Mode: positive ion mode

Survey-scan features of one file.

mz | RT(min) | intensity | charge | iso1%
166.071 | 2.55 | 8.8e2 | - | -
120.070 | 2.55 | 7.2e2 | - | -
167.086 | 2.55 | 2.5e2 | 1 | 13
121.081 | 2.55 | 1.8e2 | - | -
131.046 | 2.55 | 9.6e1 | 1 | 12
338.098 | 2.56 | 9.6e1 | - | -
434.148 | 2.59 | 1.7e2 | 1 | 19
137.056 | 2.59 | 1.1e2 | - | -
338.094 | 2.60 | 9.0e1 | - | -
368.092 | 2.62 | 9.9e1 | - | -
384.109 | 2.64 | 2.9e2 | - | -
308.089 | 2.64 | 1.3e2 | 1 | 17
422.146 | 2.65 | 9.0e1 | - | -
203.133 | 2.66 | 1.0e2 | - | -
281.143 | 2.67 | 2.4e2 | - | -
220.110 | 2.71 | 5.8e2 | - | -
308.084 | 2.71 | 2.5e2 | 1 | 20
404.140 | 2.71 | 3.4e2 | - | -
422.152 | 2.71 | 1.4e2 | - | -
242.096 | 2.71 | 8.9e1 | - | -
219.128 | 2.73 | 2.3e2 | - | -
404.139 | 2.77 | 2.3e2 | - | -
308.087 | 2.78 | 1.7e2 | - | -
203.133 | 2.86 | 1.6e2 | 1 | 17
474.162 | 2.93 | 8.3e2 | 1 | 28
319.130 | 2.93 | 1.1e2 | - | -
298.092 | 3.04 | 1.1e2 | - | -
501.112 | 3.06 | 2.4e2 | - | -
235.138 | 3.10 | 3.3e2 | 1 | 22
448.182 | 3.15 | 9.5e2 | 1 | 27
189.067 | 3.20 | 2.4e2 | - | -
206.096 | 3.20 | 9.8e1 | - | -
593.187 | 3.21 | 1.9e2 | - | -
307.163 | 3.24 | 2.2e2 | 1 | 18
561.234 | 3.26 | 3.2e2 | - | -
562.229 | 3.27 | 8.9e1 | - | -
359.222 | 3.30 | 9.8e1 | - | -
265.152 | 3.34 | 1.0e2 | 1 | 22
231.164 | 3.35 | 2.7e2 | - | -
757.200 | 3.35 | 1.6e2 | 1 | 37
158.958 | 3.40 | 9.1e1 | - | -
599.144 | 3.41 | 1.1e2 | - | -
787.220 | 3.46 | 1.3e2 | - | -
611.148 | 3.51 | 3.0e2 | - | -
347.123 | 3.55 | 2.8e2 | - | -
702.185 | 3.55 | 1.5e2 | - | -
457.106 | 3.55 | 1.1e2 | - | -
163.094 | 3.55 | 9.6e1 | - | -
117.089 | 3.56 | 1.1e2 | - | -
743.186 | 3.56 | 9.4e1 | - | -
438.181 | 3.57 | 3.5e2 | - | -
279.133 | 3.57 | 1.2e2 | - | -
436.167 | 3.59 | 2.1e2 | 1 | 29
582.141 | 3.60 | 3.5e3 | 1 | 32
1161.270 | 3.60 | 6.0e2 | 1 | 62
580.130 | 3.60 | 2.3e2 | - | -
583.348 | 3.60 | 1.2e2 | - | -
1214.183 | 3.60 | 9.9e1 | - | -
603.121 | 3.60 | 8.6e1 | - | -
563.128 | 3.61 | 2.6e2 | 1 | 26
579.120 | 3.61 | 1.4e2 | - | -
608.096 | 3.61 | 1.2e2 | - | -
438.181 | 3.64 | 3.3e2 | - | -
177.050 | 3.64 | 1.9e2 | - | -
449.100 | 3.67 | 1.5e2 | - | -
467.109 | 3.67 | 1.3e2 | - | -
401.157 | 3.71 | 1.1e2 | - | -
408.172 | 3.77 | 3.4e2 | - | -
595.154 | 3.78 | 4.4e2 | 1 | 27
603.121 | 3.80 | 1.1e2 | 1 | 28
581.113 | 3.81 | 6.7e3 | - | -
582.142 | 3.81 | 3.5e3 | 1 | 32
580.127 | 3.81 | 2.1e2 | - | -
1742.402 | 3.81 | 1.7e2 | - | -
1215.191 | 3.81 | 1.2e2 | - | -
579.126 | 3.81 | 1.6e2 | - | -
727.199 | 3.83 | 1.5e2 | - | -
406.157 | 3.84 | 3.2e2 | 1 | 24
408.170 | 3.85 | 3.7e2 | 1 | 23
1161.272 | 3.86 | 5.4e2 | 1 | 54
563.127 | 3.86 | 3.0e2 | 1 | 32
1741.402 | 3.86 | 1.8e2 | 1 | 85
613.126 | 3.86 | 1.6e2 | - | -
1214.186 | 3.86 | 1.0e2 | - | -
608.094 | 3.86 | 8.5e1 | 2 | 49
603.114 | 3.86 | 9.6e1 | - | -
1725.401 | 3.87 | 1.3e2 | - | -
1145.275 | 3.88 | 3.4e2 | - | -
1709.414 | 3.88 | 1.1e2 | - | -
566.145 | 3.89 | 3.5e3 | 1 | 29
547.134 | 3.89 | 3.1e2 | 1 | 40
1129.278 | 3.89 | 1.7e2 | - | -
233.080 | 3.90 | 1.1e2 | - | -
1831.432 | 3.92 | 1.8e2 | 1 | 89
612.716 | 3.92 | 1.8e2 | - | -
612.151 | 3.93 | 5.4e3 | 1 | 36
449.097 | 3.93 | 5.1e2 | 1 | 23
1221.287 | 3.93 | 4.3e2 | 1 | 58
610.142 | 3.93 | 3.3e2 | - | -
643.139 | 3.93 | 1.8e2 | 1 | 32
